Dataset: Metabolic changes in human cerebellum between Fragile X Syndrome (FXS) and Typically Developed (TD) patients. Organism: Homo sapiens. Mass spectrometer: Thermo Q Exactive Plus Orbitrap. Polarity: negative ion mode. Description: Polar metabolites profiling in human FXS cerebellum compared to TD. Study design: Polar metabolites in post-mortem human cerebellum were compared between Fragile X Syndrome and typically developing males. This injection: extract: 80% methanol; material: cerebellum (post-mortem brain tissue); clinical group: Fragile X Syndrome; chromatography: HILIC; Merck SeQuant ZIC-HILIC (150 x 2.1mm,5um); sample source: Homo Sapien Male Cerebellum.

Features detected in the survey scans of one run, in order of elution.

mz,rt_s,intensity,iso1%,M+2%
216.089,828,5.6e4,-,-
150.030,828,5.5e4,-,-
134.071,828,5.5e4,-,-
139.050,828,5.3e4,-,-
190.073,828,5.2e4,-,-
144.056,828,5.2e4,-,-
178.062,828,5.0e4,-,-
166.061,828,4.8e4,-,-
191.057,828,4.6e4,-,-
228.089,828,4.2e4,-,-
184.062,828,4.1e4,-,-
133.040,828,4.0e4,-,-
135.030,828,3.9e4,-,-
193.073,828,3.9e4,-,-
179.057,828,3.9e4,-,-
161.082,828,3.8e4,-,-
160.062,828,3.7e4,-,-
127.050,828,3.5e4,-,-
174.078,828,3.3e4,-,-
147.030,828,3.3e4,-,-
104.024,828,3.2e4,-,-
127.014,828,2.8e4,-,-
232.084,828,2.5e4,-,-
135.067,828,2.4e4,-,-
116.923,828,2.3e4,-,-
116.930,829,5.7e4,-,-
115.050,829,2.9e4,-,-
99.008,829,2.7e4,-,-
137.940,829,2.4e4,-,-
216.869,830,5.1e4,-,-
164.863,830,4.3e4,-,-
169.086,830,2.9e4,-,-
94.992,832,1.5e5,-,-
220.101,832,2.2e4,-,-
131.035,835,1.3e5,-,-
91.029,835,1.2e5,-,-
201.078,835,4.5e4,-,-
210.078,835,3.3e4,-,-
182.854,835,3.3e4,-,-
151.050,835,2.9e4,-,-
225.089,835,2.7e4,-,-
205.073,835,2.6e4,-,-
120.019,835,2.4e4,-,-
96.968,836,2.0e5,-,-
92.928,836,1.7e5,-,-
198.078,836,4.6e4,-,-
214.073,836,3.7e4,-,-
193.072,836,2.4e4,-,-
133.059,836,2.4e4,-,-
115.039,838,1.7e5,-,-
100.984,839,1.7e5,-,-
170.996,839,2.4e4,-,-
91.029,842,1.1e5,-,-
150.066,842,7.1e4,-,-
147.067,842,6.8e4,-,-
118.040,842,6.5e4,-,-
124.051,842,5.7e4,-,-
187.062,842,4.6e4,-,-
152.046,842,3.9e4,-,-
173.046,842,3.4e4,-,-
116.024,842,3.0e4,-,-
164.046,842,2.9e4,-,-
216.089,842,2.9e4,-,-
135.030,842,2.9e4,-,-
135.055,842,2.8e4,-,-
150.030,842,2.5e4,-,-
205.073,842,2.4e4,-,-
158.046,842,2.2e4,-,-
189.078,844,5.9e4,-,-
93.008,844,4.4e4,-,-
144.056,844,3.7e4,-,-
190.073,844,3.5e4,-,-
133.040,844,2.9e4,-,-
165.077,844,2.4e4,-,-
114.055,844,2.2e4,-,-
114.933,845,1.9e5,-,-
166.061,845,3.2e4,-,-
140.965,845,2.5e4,-,-
100.984,846,1.7e5,-,-
131.035,846,1.0e5,-,-
160.051,846,3.7e4,-,-
138.030,846,2.7e4,-,-
184.062,846,2.4e4,-,-
178.061,846,2.3e4,-,-
120.019,846,2.2e4,-,-
172.062,848,3.7e4,-,-
123.019,848,3.2e4,-,-
146.035,848,2.9e4,-,-
118.926,849,1.2e5,-,-
188.057,849,2.5e4,-,-
107.049,849,2.3e4,-,-
152.923,851,2.9e4,-,-
182.864,851,2.2e4,-,-
131.035,852,5.1e4,-,-
115.920,852,2.3e4,-,-
216.853,855,7.2e4,-,-
147.027,855,2.3e4,-,-
145.050,857,1.1e5,-,-
191.019,857,2.6e4,-,-
80.964,858,2.1e5,-,-
137.023,858,2.3e4,-,-
116.932,860,2.4e4,-,-
164.954,860,2.3e4,-,-
100.984,862,1.9e5,-,-
91.930,862,1.0e5,-,-
99.007,862,2.4e4,-,-
114.933,864,1.8e5,-,-
151.039,864,3.1e4,-,-
138.066,864,2.8e4,-,-
230.851,865,3.4e4,-,-
74.992,868,4.7e4,-,-
107.035,870,2.2e5,-,-
129.055,870,1.6e5,-,-
101.060,870,1.4e5,-,-
163.062,870,7.0e4,-,-
107.024,870,5.3e4,-,-
131.035,870,5.2e4,-,-
133.051,870,4.8e4,-,-
110.035,870,4.2e4,-,-
149.046,870,4.2e4,-,-
97.028,870,3.7e4,-,-
189.077,870,3.3e4,-,-
152.046,870,3.1e4,-,-
127.014,870,2.3e4,-,-
135.055,870,2.2e4,-,-
183.967,873,3.4e4,-,-
116.932,873,2.6e4,-,-
129.055,874,1.6e5,-,-
107.049,874,2.5e4,-,-
136.961,874,2.3e4,-,-
96.968,875,2.0e5,-,-
115.039,875,1.8e5,-,-
134.894,875,1.4e5,-,-
136.051,875,1.3e5,-,-
120.056,875,9.5e4,-,-
91.029,875,9.1e4,-,-
150.066,875,7.4e4,-,-
108.019,875,6.5e4,-,-
177.077,875,6.0e4,-,-
93.008,875,4.0e4,-,-
119.024,875,3.7e4,-,-
133.040,875,3.6e4,-,-
228.089,875,3.3e4,-,-
140.071,875,3.1e4,-,-
215.906,875,3.1e4,-,-
122.032,875,3.1e4,-,-
220.178,875,2.5e4,-,-
131.035,877,8.4e4,-,-
130.040,877,7.3e4,-,-
189.077,877,5.9e4,-,-
172.062,877,4.4e4,-,-
214.073,877,3.4e4,-,-
201.078,877,3.4e4,-,-
198.078,877,3.4e4,-,-
216.089,877,3.1e4,-,-
164.046,877,2.9e4,-,-
116.024,877,2.8e4,-,-
151.050,877,2.6e4,-,-
178.061,877,2.5e4,-,-
140.045,878,2.6e4,-,-
183.138,878,2.5e4,-,-
80.964,880,2.1e5,-,-
101.060,880,1.5e5,-,-
114.933,883,2.2e5,-,-
91.930,883,1.1e5,-,-
190.858,883,5.1e4,-,-
138.019,883,2.6e4,-,-
150.001,883,2.5e4,-,-
92.928,884,1.9e5,-,-
129.055,884,1.7e5,-,-
134.894,884,1.6e5,-,-
91.029,884,8.0e4,-,-
164.046,886,2.6e4,-,-
137.023,887,2.5e4,-,-
192.854,887,2.5e4,-,-
174.915,889,2.5e4,-,-
214.898,890,3.0e4,-,-
150.066,891,6.9e4,-,-
96.968,893,1.9e5,-,-
129.055,893,1.6e5,-,-
114.933,894,1.8e5,-,-
226.844,894,2.5e4,-,-
182.864,894,2.4e4,-,-
145.051,897,1.7e5,-,-
91.029,897,1.3e5,-,-
157.051,897,8.5e4,-,-
118.040,897,7.9e4,-,-
105.045,897,7.1e4,-,-
202.073,897,5.3e4,-,-
172.062,897,5.2e4,-,-
144.056,897,4.3e4,-,-
173.046,897,3.9e4,-,-
133.040,897,3.7e4,-,-
190.073,897,3.4e4,-,-
228.089,897,3.4e4,-,-
205.073,897,3.3e4,-,-
216.089,897,3.3e4,-,-
191.057,897,3.2e4,-,-
119.024,897,3.1e4,-,-
146.071,897,3.1e4,-,-
